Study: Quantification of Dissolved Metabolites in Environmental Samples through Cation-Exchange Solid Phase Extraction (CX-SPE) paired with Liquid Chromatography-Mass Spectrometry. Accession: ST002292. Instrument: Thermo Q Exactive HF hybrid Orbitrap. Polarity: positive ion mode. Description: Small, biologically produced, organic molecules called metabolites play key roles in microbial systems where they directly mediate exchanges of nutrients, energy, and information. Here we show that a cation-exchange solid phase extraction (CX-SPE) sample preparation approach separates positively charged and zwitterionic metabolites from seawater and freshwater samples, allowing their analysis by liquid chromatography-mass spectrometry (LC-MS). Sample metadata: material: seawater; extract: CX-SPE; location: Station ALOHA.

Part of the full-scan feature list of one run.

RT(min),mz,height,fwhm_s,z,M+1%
2.24,158.118,6.5e5,6,-,-
2.24,202.086,4.7e5,6,-,-
2.24,100.113,4.7e5,7,-,-
2.24,272.234,4.3e5,7,1,15
2.24,239.139,2.9e5,7,-,-
2.24,358.208,2.7e5,5,-,-
2.24,188.071,2.6e5,7,-,-
2.24,137.071,2.5e5,7,-,-
2.24,209.165,2.4e5,5,-,-
2.24,238.144,1.7e5,39,-,-
2.26,166.086,6.2e6,4,1,9
2.26,151.097,2.1e6,5,-,-
2.26,180.102,9.9e5,5,-,-
2.26,168.123,7.4e5,4,-,-
2.26,246.113,6.0e5,5,-,-
2.26,196.155,5.4e5,3,-,-
2.26,110.060,5.3e5,7,-,-
2.26,224.128,4.1e5,6,1,15
2.26,282.170,2.9e5,6,-,-
2.26,196.097,2.8e5,5,-,-
2.26,210.113,2.8e5,6,-,-
2.26,199.108,2.7e5,5,-,-
2.26,168.102,2.7e5,6,-,-
2.26,232.097,2.7e5,6,-,-
2.26,211.144,2.7e5,5,-,-
2.26,287.197,2.6e5,4,-,-
2.26,216.160,2.6e5,5,-,-
2.26,220.097,2.5e5,6,-,-
2.26,136.076,2.4e5,5,-,-
2.26,208.097,2.4e5,12,-,-
2.26,89.060,2.3e5,4,-,-
2.26,222.113,2.2e5,7,-,-
2.26,182.118,2.2e5,7,-,-
2.26,252.123,2.2e5,6,-,-
2.26,345.250,2.1e5,4,-,-
2.26,292.155,2.0e5,6,-,-
2.26,200.128,2.0e5,11,-,-
2.26,238.108,1.9e5,6,-,-
2.26,195.113,1.9e5,7,-,-
2.26,206.081,1.9e5,7,-,-
2.26,146.060,1.9e5,7,-,-
2.26,212.128,1.9e5,4,-,-
2.26,190.086,1.8e5,5,-,-
2.26,140.034,1.8e5,4,-,-
2.26,202.144,1.8e5,5,-,-
2.26,320.186,1.8e5,4,-,-
2.26,226.144,1.7e5,7,-,-
2.26,142.086,1.7e5,20,-,-
2.26,254.139,1.7e5,6,-,-
2.26,278.139,1.7e5,6,-,-
2.28,124.087,2.8e6,5,1,6
2.28,152.071,2.3e6,5,1,9
2.28,125.082,9.2e5,7,-,-
2.28,144.102,6.5e5,6,-,-
2.28,228.123,4.8e5,5,-,-
2.28,421.093,4.1e5,6,1,30
2.28,170.118,3.6e5,16,-,-
2.28,194.081,3.3e5,4,-,-
2.28,273.181,3.2e5,4,-,-
2.28,456.148,3.2e5,4,1,26
2.28,439.121,3.1e5,5,1,22
2.28,156.102,3.1e5,5,-,-
2.28,240.123,2.8e5,5,-,-
2.28,197.129,2.6e5,4,-,-
2.28,331.234,2.6e5,4,-,-
2.28,174.055,2.4e5,4,-,-
2.28,187.108,2.1e5,6,-,-
2.28,186.113,2.1e5,6,-,-
2.28,268.155,2.0e5,7,-,-
2.28,154.086,1.9e5,7,-,-
2.28,421.110,1.9e5,4,-,-
2.28,218.081,1.9e5,5,-,-
2.28,155.053,1.7e5,4,-,-
2.29,171.113,2.1e6,562,-,-
2.29,98.072,2.9e5,8,-,-
2.29,188.128,2.3e5,8,-,-
2.31,138.055,8.9e5,8,1,9
2.31,253.128,1.7e5,6,-,-
2.34,104.071,3.6e5,119,-,-
2.34,60.058,2.7e5,187,-,-
2.34,172.116,2.0e5,51,-,-
2.34,126.103,1.8e5,37,-,-
2.37,75.056,2.7e5,78,-,-
2.40,95.061,3.5e6,46,1,6
2.40,270.148,1.5e6,35,1,9
2.40,445.165,5.6e5,30,-,-
2.40,109.076,3.4e5,28,-,-
2.40,250.051,3.1e5,33,1,8
2.42,130.159,2.7e5,103,-,-
2.42,225.207,1.8e5,38,-,-
2.52,172.076,1.8e6,29,1,12
2.57,96.045,3.8e5,12,-,-
2.60,130.159,2.6e5,390,-,-
2.62,202.180,1.0e6,23,-,-
2.62,89.072,1.7e5,20,-,-
2.73,354.099,4.5e5,185,-,-
2.73,382.130,2.8e5,36,-,-
2.76,60.045,4.0e5,46,-,-
2.82,296.046,9.9e5,209,-,-
2.82,257.153,2.4e5,37,-,-
2.91,144.982,6.8e6,10,1,4
2.91,233.915,3.0e6,8,1,5
2.91,258.087,2.5e6,12,1,5
2.91,250.942,2.2e6,8,1,6
2.91,162.009,1.5e6,12,1,4
2.91,411.990,1.5e6,20,1,6
2.91,429.016,1.0e6,23,1,7
2.91,324.846,9.9e5,7,1,5
2.91,353.936,7.9e5,14,1,4
2.91,322.848,6.9e5,7,1,6
2.91,341.873,6.5e5,7,-,-
2.91,237.911,5.6e5,8,1,6
2.91,339.874,4.9e5,7,-,-
2.91,254.938,4.6e5,7,-,-
2.91,456.027,4.3e5,23,1,8
2.91,397.974,4.0e5,21,-,-
2.91,370.963,4.0e5,16,-,-
2.91,496.989,3.8e5,7,-,-
2.91,267.968,3.6e5,7,-,-
2.91,502.921,3.6e5,8,-,-
2.91,149.014,3.3e5,13,-,-
2.91,269.966,2.9e5,8,-,-
2.91,343.871,2.7e5,7,-,-
2.91,179.035,2.4e5,24,-,-
2.91,654.989,2.3e5,7,-,-
2.91,274.274,2.0e5,423,-,-
2.91,398.994,1.8e5,15,-,-
2.91,189.020,1.8e5,15,-,-
2.91,372.961,1.8e5,15,-,-
2.91,151.012,1.8e5,13,-,-
2.91,237.946,1.8e5,7,-,-
2.91,442.869,1.7e5,9,-,-
2.91,808.033,1.7e5,6,-,-
2.93,176.034,2.3e6,7,-,-
2.93,492.034,1.3e6,7,1,7
2.93,334.034,1.2e6,7,1,3
2.93,180.989,5.9e5,9,-,-
2.93,500.922,3.8e5,8,-,-
2.93,650.034,3.3e5,6,-,-
2.93,103.956,1.9e5,8,-,-
2.95,245.092,5.2e5,10,1,6
2.95,338.989,2.6e5,7,-,-
2.95,97.040,2.2e5,14,-,-
2.95,399.972,2.1e5,17,-,-
2.96,428.276,4.1e5,29,-,-
2.96,130.086,3.2e5,38,-,-
2.96,185.945,2.4e5,14,-,-
2.98,232.096,2.6e5,13,-,-
3.04,91.030,2.9e5,199,-,-
3.12,121.040,3.4e5,19,-,-
3.12,238.097,2.0e5,8,-,-
3.17,104.071,3.1e5,104,-,-
3.17,85.077,2.7e5,4,-,-
3.31,239.176,4.0e5,32,1,17
3.36,139.050,2.6e5,43,1,8
3.39,121.040,3.6e5,23,-,-
3.47,150.113,2.6e5,18,1,8
3.55,255.112,2.6e5,12,-,-
3.59,75.056,3.8e5,193,-,-
3.67,171.085,2.8e6,17,1,7
3.67,153.074,1.8e6,17,1,8
3.69,309.041,2.4e6,287,-,-
3.75,176.001,4.2e5,4,-,-
3.91,150.113,2.7e6,5,1,6
3.91,132.102,2.2e5,6,-,-
3.91,117.074,2.0e5,20,1,8
3.96,116.071,3.7e6,20,-,-
3.96,98.061,2.1e5,21,-,-
4.14,100.076,2.2e5,84,-,-
4.16,125.082,3.8e5,222,-,-
4.19,110.060,1.9e5,31,-,-
4.25,61.040,2.7e5,10,-,-
4.28,110.072,1.7e5,51,-,-
4.30,88.076,6.2e5,18,1,5
4.35,115.087,2.0e5,27,-,-
4.57,60.058,2.3e5,28,1,8
4.63,91.030,2.7e5,77,-,-
4.64,383.153,2.4e5,29,-,-
4.69,112.062,1.7e5,14,-,-
4.74,88.076,2.7e5,167,-,-
4.74,117.066,2.1e5,13,1,12
4.80,99.056,2.9e5,14,-,-
4.88,96.045,1.8e5,5,-,-
4.99,273.089,5.4e5,26,1,12
5.13,96.045,1.2e6,17,1,6
5.14,136.062,2.0e5,19,-,-
5.19,383.218,3.1e5,329,-,-
5.20,250.988,1.9e6,325,-,-
5.20,180.109,5.6e5,18,1,5
5.20,107.967,3.8e5,19,-,-
5.20,319.055,2.9e5,21,-,-
5.22,117.114,7.4e5,20,1,5
5.22,257.154,3.3e5,16,1,12
5.22,265.004,1.9e5,286,-,-
5.30,87.092,2.8e5,4,-,-
5.31,72.082,3.5e5,161,-,-
5.31,102.092,2.3e5,54,-,-
5.33,91.030,2.7e5,52,-,-
5.36,104.071,2.8e5,47,-,-
5.42,174.137,2.1e5,18,1,10
5.59,100.076,2.0e5,7,-,-
5.61,136.994,7.9e5,26,1,4
5.61,441.271,2.0e5,380,-,-
5.70,143.084,4.3e5,5,-,-
5.73,60.058,2.4e5,56,-,-
5.76,444.380,1.8e5,392,-,-
5.79,60.045,3.6e5,152,-,-
5.81,91.030,2.7e5,63,-,-
5.89,92.037,2.7e6,695,1,6
5.89,98.091,3.8e5,9,-,-
5.90,142.080,2.0e7,11,-,-
6.03,200.134,2.3e6,24,1,10
6.03,368.099,5.2e5,916,-,-
6.03,196.108,3.5e5,25,1,14
6.03,91.051,3.5e5,14,-,-
6.05,141.074,8.4e7,25,-,-
6.05,142.080,2.4e7,12,1,8
6.05,199.127,7.6e6,25,-,-
6.05,138.055,4.1e6,25,1,8
6.05,140.068,3.6e5,24,-,-
6.06,97.085,1.6e6,26,1,6
6.06,98.091,4.6e5,19,-,-
6.09,143.078,4.5e5,24,-,-
6.11,400.244,1.8e5,279,-,-
6.31,225.033,2.2e5,15,-,-
6.38,124.087,8.0e5,289,-,-
6.38,61.040,2.7e5,14,-,-
6.51,445.166,6.1e5,77,-,-
6.55,104.071,3.9e5,79,-,-
6.55,250.051,2.9e5,219,-,-
6.73,188.092,3.6e5,16,1,10
6.77,318.123,4.8e5,14,-,-
6.77,287.008,2.3e5,17,1,13
6.79,245.981,3.3e5,17,-,-
6.81,202.017,3.7e5,9,1,9
6.85,194.085,2.6e5,184,-,-
6.88,423.183,6.1e5,424,-,-
6.88,137.046,3.6e5,16,1,6
6.91,257.154,2.3e5,30,-,-
6.93,99.056,4.6e5,19,-,-
6.96,132.102,6.4e5,37,-,-
7.01,102.092,2.2e5,87,1,7
7.07,144.102,3.4e5,20,1,11
7.23,76.076,3.3e7,19,1,0
7.23,77.080,1.2e6,18,1,7
7.24,384.110,1.2e6,20,1,7
7.24,151.144,1.2e6,13,1,6
7.24,401.125,2.3e5,12,-,-
7.29,127.073,1.5e6,13,1,3
7.38,175.102,2.2e5,10,-,-
7.40,117.049,2.8e6,11,1,2
7.40,133.099,3.2e5,13,1,8
7.41,128.954,1.9e5,29,-,-
7.43,124.100,1.7e5,4,-,-
7.46,106.087,5.4e5,18,1,5
7.46,412.390,1.9e5,3,-,-
7.49,104.071,4.9e5,41,-,-
7.54,87.092,2.3e5,4,-,-
7.60,213.124,6.2e5,197,-,-
7.61,181.012,8.6e7,17,1,3
7.61,180.008,1.6e6,17,-,-
7.61,239.065,1.3e6,15,1,6
7.61,114.092,1.9e5,247,-,-
7.61,119.992,1.8e5,17,-,-
7.63,128.954,1.9e5,35,-,-
7.69,60.045,7.1e5,68,-,-
7.72,231.134,2.3e5,199,-,-
7.74,141.066,2.6e5,18,-,-
7.74,218.970,1.7e5,12,-,-
7.75,291.112,2.8e5,11,-,-
7.77,124.100,3.2e7,16,1,0
7.77,123.097,8.3e5,16,-,-
7.78,118.087,1.1e7,16,1,5
7.78,182.153,1.6e6,15,-,-
7.78,176.140,5.1e5,17,1,8
7.78,123.103,2.8e5,16,-,-
7.86,230.048,8.3e5,14,1,11
7.93,87.092,5.8e5,4,-,-
7.93,101.071,5.1e5,4,-,-
7.93,73.077,4.5e5,4,-,-
7.93,98.072,4.0e5,4,-,-
7.93,109.076,2.6e5,49,-,-
7.94,166.108,6.9e5,15,1,7
7.99,60.045,6.5e5,26,-,-
8.19,102.092,2.4e5,58,-,-
8.19,100.076,2.2e5,161,-,-
8.21,139.050,6.5e5,15,1,8
8.30,138.055,2.4e6,14,1,7
8.30,60.045,6.7e5,6,-,-
8.33,100.076,2.0e5,51,-,-
8.38,125.082,2.3e5,57,-,-
8.41,197.040,5.8e5,9,1,5
8.47,72.082,3.9e5,32,-,-
8.57,109.076,2.2e5,20,-,-
8.58,126.137,6.9e5,13,1,6
8.58,80.132,2.8e5,12,-,-
8.63,445.165,1.9e6,27,1,15
8.66,162.113,2.8e5,16,1,8
8.68,339.621,1.7e5,24,2,37
8.71,60.045,7.1e5,23,-,-
8.71,138.974,3.3e5,10,-,-
8.71,128.954,2.2e5,72,-,-
8.74,155.054,1.8e6,12,1,6
8.74,177.036,6.1e5,12,1,5
8.74,91.030,2.3e5,213,-,-
8.77,148.097,3.1e5,13,1,7
8.83,122.081,1.2e6,11,1,5
8.83,87.092,3.1e5,4,-,-
8.83,129.103,2.1e5,14,-,-
8.85,121.032,8.0e5,12,1,4
8.85,60.058,4.5e5,160,-,-
8.85,62.983,1.8e5,141,-,-
8.88,333.169,1.7e5,13,-,-
8.92,60.045,8.5e5,10,-,-
8.92,160.097,3.1e5,16,1,10
8.92,95.025,2.1e5,15,-,-
8.92,113.035,1.7e5,9,-,-
8.94,270.148,2.3e6,157,1,9
8.94,183.965,4.0e5,14,-,-
8.94,130.087,3.5e5,11,1,8
8.94,256.108,3.3e5,11,1,7
8.96,395.053,2.3e5,16,1,16
9.00,104.071,7.9e5,203,-,-
9.00,606.142,1.7e5,15,-,-
9.13,60.045,8.0e5,4,-,-
9.18,87.092,1.3e7,3,-,-
9.18,111.092,9.7e6,3,-,-
9.18,73.077,6.1e6,4,-,-
9.18,97.077,5.7e6,3,-,-
9.18,112.087,5.3e6,5,1,5
9.18,181.012,5.0e6,3,-,-
9.18,141.074,4.5e6,4,-,-
9.18,113.108,2.8e6,3,-,-
9.18,83.061,2.7e6,21,1,5
9.18,85.077,2.7e6,4,-,-
9.18,124.087,2.2e6,5,1,6
9.18,186.124,1.9e6,6,1,10
9.18,124.100,1.7e6,3,-,-
9.18,126.103,1.5e6,4,-,-
9.18,129.103,1.4e6,3,-,-
9.18,110.072,1.3e6,4,-,-
9.18,99.092,1.2e6,3,-,-
9.18,60.045,1.1e6,9,-,-
9.18,140.082,1.0e6,4,-,-
9.18,109.077,9.7e5,5,1,4
9.18,154.098,9.4e5,4,-,-
9.18,115.087,9.2e5,4,-,-
9.18,136.087,8.5e5,4,-,-
9.18,122.072,8.3e5,3,-,-
9.18,151.098,7.7e5,4,-,-
9.18,138.103,7.0e5,3,-,-
9.18,127.087,6.3e5,4,-,-
9.18,113.071,5.9e5,4,-,-
9.18,125.082,5.8e5,4,-,-
9.18,163.098,5.8e5,3,-,-
9.18,168.113,5.5e5,3,-,-
9.18,125.071,5.2e5,5,-,-
9.18,165.114,5.1e5,4,-,-
9.18,139.098,5.0e5,5,-,-
9.18,152.118,4.8e5,5,-,-
9.18,100.087,4.6e5,4,-,-
9.18,140.118,4.4e5,4,-,-
9.18,145.097,4.3e5,3,-,-
9.18,117.103,4.3e5,4,-,-
9.18,125.108,4.3e5,4,-,-
9.18,149.082,4.3e5,3,-,-
9.18,142.098,4.2e5,4,-,-
9.18,126.067,4.1e5,4,-,-
9.18,99.056,4.1e5,5,-,-
9.18,190.109,4.1e5,3,-,-
9.18,178.109,3.5e5,4,-,-
9.18,128.082,3.5e5,4,-,-
9.18,148.087,3.5e5,4,-,-
9.18,131.082,3.2e5,4,-,-
9.18,170.093,3.2e5,4,-,-
9.18,138.055,3.1e5,3,-,-
9.18,86.061,3.1e5,7,-,-
9.18,199.127,3.0e5,4,-,-
9.18,139.087,3.0e5,3,-,-
9.18,175.098,2.9e5,4,-,-
9.18,114.067,2.9e5,4,-,-
9.18,194.104,2.9e5,5,-,-
9.18,152.082,2.8e5,4,-,-
9.18,166.098,2.8e5,4,-,-
9.18,143.118,2.8e5,3,-,-
9.18,195.124,2.6e5,3,-,-
9.18,202.109,2.6e5,4,-,-
9.18,139.123,2.6e5,5,-,-
9.18,182.129,2.3e5,5,-,-
9.18,100.051,2.3e5,5,-,-
9.18,184.108,2.3e5,4,-,-
9.18,123.092,2.3e5,4,-,-
9.18,192.125,2.2e5,5,-,-
9.18,100.076,2.2e5,32,-,-
9.18,138.066,2.2e5,4,-,-
9.18,205.109,2.0e5,6,-,-
9.18,153.077,1.9e5,3,-,-
9.18,216.125,1.8e5,5,-,-
9.18,157.097,1.8e5,5,-,-
9.18,81.045,1.8e5,322,-,-
